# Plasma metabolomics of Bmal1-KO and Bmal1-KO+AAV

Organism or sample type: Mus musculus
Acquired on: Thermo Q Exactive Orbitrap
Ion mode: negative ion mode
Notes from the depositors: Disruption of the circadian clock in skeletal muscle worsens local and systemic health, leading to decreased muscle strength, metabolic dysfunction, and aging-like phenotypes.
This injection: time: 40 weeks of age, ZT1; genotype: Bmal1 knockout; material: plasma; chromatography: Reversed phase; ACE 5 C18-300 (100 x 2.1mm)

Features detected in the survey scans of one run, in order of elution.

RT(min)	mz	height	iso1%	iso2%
8.09	190.051	2.2e5	10	-
8.09	231.032	1.4e5	-	-
8.09	210.040	1.2e5	-	-
8.10	263.028	3.0e5	11	-
8.10	285.170	1.5e5	23	-
8.10	137.024	7.2e5	9	-
8.10	190.928	4.6e5	-	-
8.10	343.994	1.6e5	-	-
8.11	308.098	8.7e5	15	2
8.11	308.008	3.2e5	-	-
8.11	447.078	2.6e5	25	-
8.11	580.130	2.0e5	27	-
8.11	216.025	1.2e5	-	-
8.11	236.009	8.0e5	10	30
8.11	201.113	4.4e5	10	-
8.11	262.012	3.4e5	9	-
8.11	160.842	2.4e5	-	-
8.11	162.839	2.2e5	-	-
8.11	395.064	2.0e5	8	-
8.11	323.981	1.7e5	-	-
8.11	277.975	1.3e5	-	-
8.11	303.924	1.2e5	-	-
8.12	297.004	4.3e5	18	-
8.12	214.027	3.2e5	-	-
8.12	183.029	3.1e5	10	-
8.12	77.039	2.1e5	5	-
8.12	132.868	1.5e5	-	-
8.12	134.865	1.2e5	-	-
8.12	292.031	1.1e5	-	-
8.12	299.077	1.1e5	-	-
8.12	178.297	1.4e5	-	-
8.12	270.008	1.2e5	-	-
8.12	177.801	1.1e5	-	-
8.12	158.119	1.6e5	-	-
8.12	263.104	1.3e5	13	-
8.13	404.192	5.1e5	21	-
8.13	261.134	2.2e5	13	-
8.13	261.088	6.7e5	-	-
8.13	387.165	3.7e5	22	-
8.13	314.025	5.4e5	12	-
8.14	455.068	7.8e5	19	10
8.14	443.167	2.2e5	22	5
8.15	157.050	1.7e5	10	-
8.15	212.093	1.2e5	13	-
8.16	170.082	8.8e5	9	-
8.16	290.013	4.4e5	-	-
8.16	92.983	2.2e5	-	-
8.16	263.140	1.8e5	15	-
8.16	399.165	1.8e5	21	-
8.16	252.087	1.7e5	13	-
8.16	167.038	1.5e5	10	-
8.16	113.989	1.3e5	-	-
8.16	421.136	4.3e5	19	-
8.16	375.130	2.1e5	23	-
8.16	255.088	1.4e5	13	-
8.17	279.000	1.1e5	9	-
8.17	242.943	1.2e5	-	-
8.17	267.046	1.2e5	10	-
8.18	199.059	7.7e5	8	-
8.18	227.129	4.2e5	13	-
8.18	158.978	3.9e5	-	-
8.18	203.002	3.3e5	7	-
8.18	431.192	2.2e5	22	5
8.18	401.181	2.0e5	23	-
8.19	160.040	1.3e5	-	-
8.19	327.108	1.1e5	18	-
8.20	157.012	3.4e5	5	-
8.20	383.098	2.3e5	19	-
8.21	273.091	7.0e5	13	5
8.21	253.083	6.9e5	12	-
8.21	334.982	1.3e5	14	-
8.21	376.064	3.7e5	16	-
8.21	291.018	2.0e5	14	-
8.21	248.960	2.0e5	-	-
8.22	296.979	2.2e5	-	-
8.22	324.015	1.4e5	-	-
8.22	203.129	1.1e5	-	-
8.22	240.085	1.4e5	-	-
8.23	121.029	6.1e5	9	-
8.23	480.003	3.4e5	19	-
8.23	243.080	2.5e5	-	-
8.23	170.833	1.5e5	-	-
8.23	543.069	1.3e5	29	-
8.23	172.830	1.2e5	-	-
8.23	168.836	1.1e5	-	-
8.23	158.847	2.1e5	-	-
8.23	166.833	1.1e5	-	-
8.23	269.961	3.5e5	10	-
8.23	521.086	2.6e5	26	-
8.23	503.080	1.5e5	-	-
8.23	241.120	1.2e5	-	-
8.23	458.022	1.2e5	-	-
8.24	199.805	8.5e5	-	-
8.24	255.822	5.8e5	-	-
8.24	257.818	5.2e5	-	-
8.24	212.320	2.8e5	-	-
8.24	201.803	1.7e5	-	-
8.24	187.860	1.1e5	-	-
8.24	514.980	2.7e5	20	-
8.24	281.984	2.6e5	-	-
8.24	508.963	1.5e5	-	-
8.24	77.038	1.3e5	-	-
8.24	682.989	1.2e5	-	-
8.24	471.072	7.6e5	-	-
8.24	672.075	2.0e5	36	-
8.24	259.815	1.9e5	-	-
8.24	81.952	1.5e5	-	-
8.24	327.044	1.4e5	-	-
8.24	655.048	1.4e5	-	-
8.24	92.006	1.2e5	-	-
8.24	228.960	1.2e5	-	-
8.24	151.040	1.2e5	-	-
8.24	683.080	1.1e5	-	-
8.25	728.137	5.3e5	33	18
8.25	211.677	1.9e5	-	-
8.25	617.201	1.8e5	-	-
8.25	660.002	1.8e5	-	-
8.25	677.031	1.4e5	25	-
8.25	345.055	1.4e5	-	-
8.25	132.045	9.5e5	11	-
8.25	280.993	5.9e5	-	-
8.25	462.968	4.5e5	21	9
8.25	404.192	3.4e5	27	-
8.25	341.960	3.4e5	14	-
8.25	427.007	3.3e5	24	-
8.25	681.984	3.3e5	-	-
8.25	705.059	3.2e5	41	24
8.25	243.991	2.5e5	-	-
8.25	295.963	2.4e5	-	-
8.25	357.932	2.0e5	-	-
8.25	700.104	1.9e5	-	-
8.25	210.993	1.9e5	-	-
8.25	524.938	1.2e5	-	-
8.26	261.007	9.4e5	-	-
8.26	426.015	7.4e5	-	-
8.26	80.964	3.8e5	-	-
8.26	77.038	1.5e5	-	-
8.26	325.981	1.6e5	-	-
8.26	641.103	1.5e5	18	-
8.26	216.003	1.5e5	-	-
8.26	81.952	1.4e5	-	-
8.26	311.124	1.3e5	-	-
8.26	475.100	1.1e5	-	-
8.27	262.091	6.4e5	19	-
8.27	573.079	4.6e5	31	-
8.27	283.069	2.5e5	25	-
8.27	677.182	1.7e5	43	-
8.27	162.055	3.6e5	11	-
8.27	286.089	1.5e5	-	-
8.28	179.035	2.6e5	-	-
8.28	217.107	1.6e5	-	-
8.28	175.024	1.5e5	-	-
8.28	493.983	1.3e5	-	-
8.28	158.082	4.6e5	10	-
8.28	385.114	2.0e5	-	-
8.28	356.098	1.7e5	-	-
8.29	304.122	2.0e5	-	-
8.29	203.093	1.4e5	-	-
8.29	271.958	1.3e5	-	-
8.29	296.979	1.8e5	-	-
8.30	347.977	5.2e5	11	4
8.30	324.015	1.6e5	12	-
8.31	153.019	9.1e5	7	-
8.31	317.033	9.3e5	13	3
8.31	267.992	1.7e5	-	-
8.31	224.002	1.7e5	-	-
8.32	340.994	2.6e5	16	-
8.32	256.065	1.3e5	-	-
8.32	193.050	1.8e5	10	-
8.32	239.997	9.7e5	11	-
8.32	317.124	5.3e5	16	-
8.33	310.000	1.7e5	-	-
8.33	166.051	5.4e5	9	-
8.33	214.108	3.2e5	10	-
8.33	171.066	2.1e5	10	-
8.34	269.100	6.9e5	13	-
8.36	229.144	6.6e5	13	-
8.36	307.140	2.8e5	13	-
8.36	222.026	2.4e5	8	9
8.36	287.186	2.3e5	14	-
8.36	174.023	1.5e5	-	-
8.36	246.038	1.3e5	14	-
8.36	190.051	6.0e5	13	-
8.36	433.113	3.4e5	26	5
8.36	220.061	2.4e5	12	-
8.36	170.082	1.3e5	11	-
8.36	258.038	1.2e5	12	-
8.36	222.977	1.2e5	-	-
8.36	297.061	1.1e5	17	-
8.37	301.038	4.5e5	14	4
8.37	152.035	1.2e5	10	-
8.38	215.032	1.5e5	7	-
8.38	96.969	1.2e5	-	-
8.38	134.865	1.1e5	-	-
8.38	295.130	8.8e5	14	-
8.39	145.087	2.2e5	-	-
8.40	215.092	1.6e5	11	-
8.40	232.117	1.3e5	19	-
8.41	159.066	2.0e5	8	-
8.41	186.113	4.6e5	9	-
8.41	257.103	1.7e5	17	-
8.41	213.964	1.6e5	-	-
8.42	130.087	5.2e5	7	-
8.42	308.072	2.0e5	13	-
8.42	230.056	1.5e5	-	-
8.42	217.054	1.3e5	8	-
8.42	199.097	1.7e5	13	-
8.43	90.027	1.2e5	-	-
8.43	242.996	4.3e5	8	-
8.44	74.024	4.5e5	-	-
8.44	190.051	1.7e5	13	-
8.45	187.097	1.2e5	-	-
8.45	206.028	1.4e5	16	-
8.45	385.140	5.1e5	23	-
8.45	250.025	3.6e5	11	29
8.45	304.080	2.1e5	15	-
8.45	157.087	1.8e5	13	-
8.45	277.044	1.4e5	12	-
8.46	74.024	6.4e5	-	-
8.46	407.122	5.3e5	21	-
8.46	328.041	4.5e5	15	-
8.46	322.024	1.6e5	14	-
8.46	371.134	4.7e5	29	5
8.46	227.129	1.3e5	-	-
8.46	334.132	1.1e5	16	-
8.47	243.123	2.3e5	12	-
8.47	126.092	1.8e5	-	-
8.47	250.071	1.8e5	12	-
8.47	332.125	9.6e5	19	-
8.47	272.057	2.5e5	-	-
8.48	211.025	1.6e5	-	-
8.48	354.106	1.1e5	20	-
8.49	252.085	2.4e5	11	-
8.50	116.050	3.7e5	-	-
8.50	172.040	3.3e5	12	-
8.50	269.012	5.4e5	-	-
8.50	151.040	3.3e5	9	-
8.50	107.050	1.8e5	7	-
8.50	284.017	1.5e5	13	-
8.51	144.045	5.8e5	-	-
8.51	190.051	1.5e5	-	-
8.51	219.027	1.3e5	13	-
8.51	348.086	8.0e5	15	5
8.51	270.007	5.5e5	13	4
8.51	370.068	3.1e5	14	-
8.51	91.055	1.1e5	-	-
8.52	242.140	5.8e5	13	-
8.53	311.020	2.0e5	-	-
8.53	195.066	1.2e5	12	-
8.53	317.033	1.2e5	13	-
8.53	160.040	1.1e5	-	-
8.54	279.018	2.4e5	13	5
8.55	231.027	2.0e5	11	-
8.55	127.076	4.6e5	8	-
8.55	193.048	2.8e5	8	-
8.55	225.113	2.8e5	10	-
8.56	215.128	1.7e5	12	-
8.56	159.066	6.6e5	8	-
8.56	257.103	5.1e5	15	-
8.57	240.085	2.1e5	11	-
8.57	170.082	3.2e5	-	-
8.57	272.057	1.1e5	9	-
8.58	180.973	3.5e5	-	-
8.58	153.019	3.2e5	8	-
8.58	275.023	1.1e5	-	-
8.59	242.943	1.4e5	6	-
8.59	215.092	1.1e5	-	-
8.60	217.108	4.8e5	10	-
8.60	248.960	2.2e5	-	-
8.60	185.082	2.1e5	11	-
8.60	403.197	1.1e5	23	-
8.60	102.956	2.0e5	-	-
8.61	270.096	1.7e5	11	-
8.61	132.049	1.2e5	-	-
8.61	411.238	2.4e5	25	6
8.62	309.101	2.7e5	12	-
8.62	222.077	1.9e5	14	-
8.62	146.061	1.6e5	10	-
8.63	258.038	3.7e5	13	-
8.63	183.066	2.4e5	11	-
8.63	227.129	2.3e5	13	-
8.63	301.038	1.1e5	14	-
8.65	157.012	4.2e5	-	-
8.65	146.938	2.8e5	-	-
8.65	318.137	1.3e5	20	-
8.65	190.928	3.1e5	-	-
8.65	191.032	1.4e5	8	-
8.65	239.092	1.1e5	-	-
8.66	201.113	1.4e5	9	-
8.66	429.082	4.8e5	25	5
8.66	430.208	4.3e5	23	4
8.66	125.061	2.8e5	8	-
8.66	79.956	1.3e5	-	-
8.67	237.038	1.6e5	-	-
8.67	233.043	1.2e5	-	-
8.67	299.021	1.1e5	-	-
8.67	322.981	3.4e5	11	-
8.67	271.984	1.6e5	-	-
8.67	219.124	1.1e5	-	-
8.68	244.965	1.8e5	-	-
8.68	322.051	3.6e5	12	-
8.68	71.013	1.2e5	-	-
8.68	240.085	5.9e5	10	-
8.68	146.025	1.6e5	-	-
8.69	382.093	1.4e5	-	-
8.69	90.027	1.2e5	-	-
8.69	464.059	1.5e5	-	-
8.69	412.976	1.5e5	-	-
8.69	290.040	1.4e5	-	-
8.69	115.003	8.2e5	4	-
8.69	487.154	4.8e5	27	-
8.69	420.076	4.4e5	26	7
8.69	375.020	3.9e5	18	-
8.69	266.963	2.9e5	-	-
8.69	316.965	1.9e5	-	-
8.69	71.013	1.8e5	-	-
8.69	316.034	1.1e5	-	-
8.70	114.019	6.1e5	-	-
8.70	301.073	2.6e5	22	-
8.70	366.118	1.8e5	-	-
8.70	79.956	7.6e5	-	-
8.70	187.273	1.9e5	-	-
8.70	335.077	1.1e5	-	-
8.70	538.154	3.3e5	31	-
8.70	471.097	2.6e5	23	-
8.71	493.078	5.6e5	23	-
8.71	87.008	4.4e5	-	-
8.71	567.171	5.4e5	37	9
8.71	175.025	3.5e5	-	-
8.71	113.024	3.4e5	-	-
8.71	92.007	1.1e5	-	-
8.71	419.057	2.3e5	-	-
8.71	589.152	1.9e5	29	-
8.71	341.040	1.1e5	-	-
8.72	271.984	1.5e5	-	-
8.72	337.038	1.4e5	-	-
8.73	322.981	3.2e5	12	-
8.73	295.129	1.8e5	17	-
8.73	255.992	1.5e5	-	-
8.73	299.020	1.4e5	-	-
8.73	361.036	4.0e5	17	-
8.74	254.049	1.1e5	-	-
8.74	287.014	2.1e5	12	-
8.74	325.069	1.9e5	16	-
8.74	263.052	1.7e5	14	-
8.74	293.015	1.2e5	-	-
8.74	195.063	5.9e5	9	-
8.74	219.027	4.2e5	10	12
8.74	127.050	2.7e5	-	-
8.74	236.017	1.1e5	-	-
8.75	175.097	2.9e5	9	-
8.76	193.035	5.8e5	7	-
8.76	358.054	1.5e5	17	-
8.76	251.059	1.2e5	11	-
8.77	317.075	1.7e5	15	-
8.77	225.040	1.2e5	11	26
8.78	190.051	2.4e5	11	-
8.78	347.134	1.5e5	18	-
8.78	241.108	2.7e5	13	-
8.79	285.170	1.2e5	18	-
8.81	201.113	5.8e5	10	-
8.81	345.020	2.7e5	13	-
8.81	267.004	1.5e5	11	31
8.82	294.023	1.7e5	11	-
8.82	321.059	1.6e5	13	-
8.83	171.103	4.7e5	9	-
8.83	239.090	1.7e5	10	-
8.84	192.066	3.0e5	10	-
8.85	336.148	2.3e5	18	-
8.86	248.132	1.5e5	11	-
8.87	162.023	5.8e5	7	4
8.87	431.098	3.3e5	25	5
8.87	159.102	2.7e5	9	3
8.87	635.197	2.0e5	37	8
8.88	244.118	1.9e5	13	-
8.88	203.129	1.2e5	12	-
8.88	221.006	2.4e5	9	-
8.88	288.994	2.1e5	-	-
8.89	145.087	6.1e5	8	-
8.89	239.002	2.0e5	13	-
8.90	172.040	2.2e5	15	-
8.90	239.090	1.5e5	10	-
8.90	190.051	2.6e5	15	-
8.90	322.096	1.4e5	15	-
8.91	147.045	2.7e5	10	-
8.91	288.127	1.3e5	16	-
8.92	387.202	4.5e5	22	4
8.92	409.223	3.0e5	23	-
8.93	171.066	7.2e5	8	-
8.93	349.092	2.3e5	20	-
8.94	549.161	1.6e5	29	-
8.94	186.113	1.1e5	-	-
8.95	274.069	6.4e5	13	-
8.98	291.091	2.7e5	15	5
8.98	181.087	1.9e5	11	-
8.98	306.138	1.1e5	12	-
9.01	902.452	1.9e5	59	16
9.02	306.995	1.1e5	12	-
9.02	188.035	4.1e5	13	-
9.02	116.050	2.8e5	-	-
